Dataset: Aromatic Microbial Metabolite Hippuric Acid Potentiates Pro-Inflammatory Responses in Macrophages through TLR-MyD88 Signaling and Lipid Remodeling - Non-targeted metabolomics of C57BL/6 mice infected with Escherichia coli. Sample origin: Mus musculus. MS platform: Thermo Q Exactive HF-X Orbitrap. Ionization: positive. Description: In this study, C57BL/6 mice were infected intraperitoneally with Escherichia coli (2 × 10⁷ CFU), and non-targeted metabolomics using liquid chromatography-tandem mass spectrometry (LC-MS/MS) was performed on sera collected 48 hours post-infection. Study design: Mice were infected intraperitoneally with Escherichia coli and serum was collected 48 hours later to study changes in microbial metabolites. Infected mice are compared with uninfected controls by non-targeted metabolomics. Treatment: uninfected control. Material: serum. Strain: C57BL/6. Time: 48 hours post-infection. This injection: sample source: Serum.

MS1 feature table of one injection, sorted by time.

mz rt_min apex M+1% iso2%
176.1241 9.73 4.5e5 - -
183.1021 9.73 2.3e5 - -
122.0815 9.75 6.1e6 - -
172.0972 9.75 3.0e5 - -
176.0673 9.77 2.9e6 5 -
134.0815 9.77 5.0e5 - -
255.0651 9.77 3.9e5 - -
365.1059 9.77 3.8e5 - -
171.0057 9.77 3.1e5 - -
135.1019 9.79 5.3e6 - -
271.1042 9.79 3.8e5 - -
191.0667 9.81 1.7e6 9 -
212.0438 9.81 1.4e6 17 -
391.9611 9.81 2.9e5 - -
270.1010 9.83 3.4e5 - -
151.0969 9.90 2.3e6 - -
175.0831 9.90 2.0e6 - -
61.0400 9.90 1.8e6 - -
263.0136 9.90 1.1e6 - -
262.1038 9.92 2.9e6 - -
245.0388 9.92 8.7e5 - -
278.1253 9.92 6.5e5 - -
234.0776 9.94 2.1e6 7 -
271.0277 9.94 8.9e5 - -
251.0416 9.94 6.5e5 - -
308.0915 9.94 6.4e5 12 -
212.0898 9.94 6.1e5 - -
190.9932 9.94 5.4e5 - -
104.0687 9.94 2.5e5 - -
194.0851 9.96 6.2e6 - -
59.0607 9.96 4.4e6 - -
253.0089 9.96 3.8e5 - -
248.0425 9.96 3.8e5 - -
262.1039 9.98 6.4e6 8 -
118.0866 9.98 6.0e6 - -
239.1395 9.98 4.2e6 - -
141.1138 9.98 2.4e6 - -
161.1289 9.98 2.2e6 7 -
172.1336 9.98 2.1e6 - -
195.1232 9.98 1.9e6 - -
180.0870 9.98 5.7e5 - -
250.0515 9.98 3.8e5 - -
158.9865 9.98 3.1e5 - -
284.0857 9.98 2.9e5 - -
231.0269 9.98 2.4e5 - -
261.1214 9.98 2.3e5 - -
151.0969 10.00 2.5e6 - -
399.1451 10.00 7.9e5 16 -
92.0709 10.02 2.3e5 - -
59.0607 10.03 4.8e6 - -
164.0743 10.03 7.8e5 - -
64.0161 10.03 5.5e5 - -
314.1239 10.05 2.0e6 16 -
221.0773 10.05 4.1e5 - -
244.0796 10.05 4.0e5 - -
164.0087 10.05 3.8e5 - -
220.0041 10.05 2.9e5 - -
142.0268 10.07 2.7e6 - -
203.0531 10.07 2.4e6 6 -
152.1285 10.07 1.9e6 - -
97.0287 10.11 4.0e5 - -
469.1065 10.11 3.8e5 - -
198.0977 10.13 1.6e6 6 -
449.0778 10.13 2.3e5 - -
143.1182 10.15 4.9e5 - -
427.0958 10.17 4.6e6 14 10
201.9843 10.17 2.6e6 - -
483.0156 10.17 2.2e6 13 44
219.0108 10.17 5.4e5 - -
212.0903 10.17 4.9e5 - -
126.0917 10.17 3.6e5 - -
110.0603 10.17 2.6e5 - -
203.9803 10.17 2.2e5 - -
336.8945 10.19 1.0e6 - -
116.1073 10.19 4.3e5 - -
580.9927 10.19 2.7e5 - -
438.8431 10.19 2.7e5 - -
416.8611 10.20 7.5e5 - -
212.0899 10.20 6.9e5 - -
370.0742 10.20 6.7e5 10 -
171.1132 10.24 5.3e6 - -
109.0287 10.24 3.6e5 - -
239.1395 10.26 3.9e6 - -
278.9102 10.26 3.7e5 - -
176.9620 10.30 1.0e6 - -
256.9282 10.30 6.6e5 - -
358.8766 10.30 3.3e5 - -
276.1559 10.32 2.1e6 9 -
194.0851 10.36 5.7e6 - -
172.1336 10.36 2.2e6 - -
212.1030 10.36 3.8e5 - -
316.9047 10.36 2.6e5 - -
243.0269 10.41 3.3e5 - -
176.9717 10.43 2.5e6 - -
353.1349 10.47 6.6e5 19 -
193.9886 10.47 2.6e5 - -
61.0400 10.51 1.6e6 - -
290.1715 10.51 3.6e5 - -
295.1505 10.51 3.1e5 - -
59.0607 10.53 4.6e6 - -
149.0238 10.55 6.2e6 - -
118.0866 10.55 5.4e6 - -
194.0851 10.55 5.0e6 - -
130.0502 10.55 1.3e6 - -
291.1303 10.55 8.5e5 11 -
405.1623 10.55 6.3e5 18 -
337.1722 10.56 1.4e6 15 -
338.8868 10.60 2.3e5 - -
142.9485 10.64 5.5e5 - -
190.0504 10.64 4.3e5 - -
171.1132 10.66 5.1e6 - -
198.9439 10.66 2.7e5 - -
280.2640 10.66 2.3e5 - -
254.9393 10.68 2.4e5 - -
560.0800 10.72 2.6e5 - -
277.1035 10.74 2.0e6 11 -
283.0194 10.74 6.7e5 - -
242.6425 10.74 6.3e5 26 -
127.0393 10.74 4.4e5 - -
261.0375 10.74 2.6e5 - -
225.0164 10.76 5.5e5 - -
278.0640 10.76 4.6e5 - -
521.2727 10.77 7.8e5 - -
521.5234 10.77 3.7e5 - -
194.0851 10.79 5.1e6 - -
205.1188 10.79 6.4e5 - -
714.4737 10.79 2.4e5 - -
521.0221 10.83 7.4e5 - -
652.3452 10.83 3.5e5 - -
156.0772 10.87 6.8e5 - -
305.0985 10.87 3.1e5 - -
192.0507 10.89 2.8e5 - -
194.0851 10.95 5.4e6 - -
171.1132 10.95 5.1e6 - -
59.0607 10.95 4.3e6 - -
307.0837 10.95 2.7e6 20 -
151.0969 10.95 2.1e6 - -
613.1604 10.95 1.5e6 22 -
669.0801 10.95 7.5e5 - -
156.9911 10.95 7.2e5 - -
681.9512 10.95 4.3e5 - -
682.0422 10.95 4.0e5 - -
714.3298 10.95 4.0e5 - -
671.0750 10.95 3.8e5 - -
714.3776 10.95 3.8e5 - -
714.5213 10.95 3.2e5 - -
74.0966 10.96 1.6e6 5 -
187.0007 10.96 2.9e5 - -
315.1589 10.96 2.7e5 - -
335.0434 10.96 2.7e5 - -
625.1216 10.96 2.5e5 - -
276.9310 10.98 3.8e5 - -
220.9356 10.98 3.2e5 - -
304.1620 11.00 3.3e6 12 -
198.9537 11.00 2.9e6 - -
276.1559 11.00 1.7e6 11 -
254.9490 11.00 5.0e5 - -
681.9051 11.00 3.6e5 - -
625.2065 11.00 2.9e5 - -
714.4719 11.00 2.3e5 - -
152.5848 11.02 4.2e5 - -
236.9385 11.02 3.6e5 - -
271.9755 11.02 2.7e5 - -
652.3019 11.04 5.1e5 - -
194.0850 11.06 5.3e6 - -
217.1075 11.06 2.3e6 - -
728.8096 11.06 3.8e5 - -
714.4245 11.06 3.4e5 - -
59.0607 11.08 5.5e6 - -
280.9942 11.10 2.1e6 - -
681.7698 11.10 3.9e5 - -
257.9782 11.10 3.7e5 - -
164.0673 11.10 3.7e5 - -
652.4762 11.10 3.6e5 - -
714.1873 11.10 3.3e5 - -
98.9845 11.12 1.0e6 - -
652.2567 11.12 4.7e5 - -
215.0166 11.13 1.6e6 - -
681.9979 11.13 4.7e5 - -
230.9906 11.13 2.2e5 - -
196.0025 11.15 8.1e5 - -
424.9185 11.15 6.9e5 - -
290.9788 11.15 5.8e5 - -
212.1015 11.15 5.7e5 - -
212.0908 11.15 5.7e5 - -
193.9942 11.15 5.2e5 - -
194.0035 11.15 4.7e5 - -
716.6590 11.15 4.0e5 - -
176.9526 11.15 3.5e5 - -
309.0030 11.15 3.4e5 - -
449.8822 11.15 3.3e5 - -
194.9953 11.15 2.7e5 - -
352.9478 11.15 2.4e5 - -
210.0670 11.15 2.3e5 - -
217.9983 11.17 5.7e6 - -
289.9809 11.17 3.0e6 9 40
129.0185 11.17 2.9e6 - -
151.0969 11.17 2.3e6 - -
211.0647 11.17 1.8e6 10 -
199.9876 11.17 1.3e6 - -
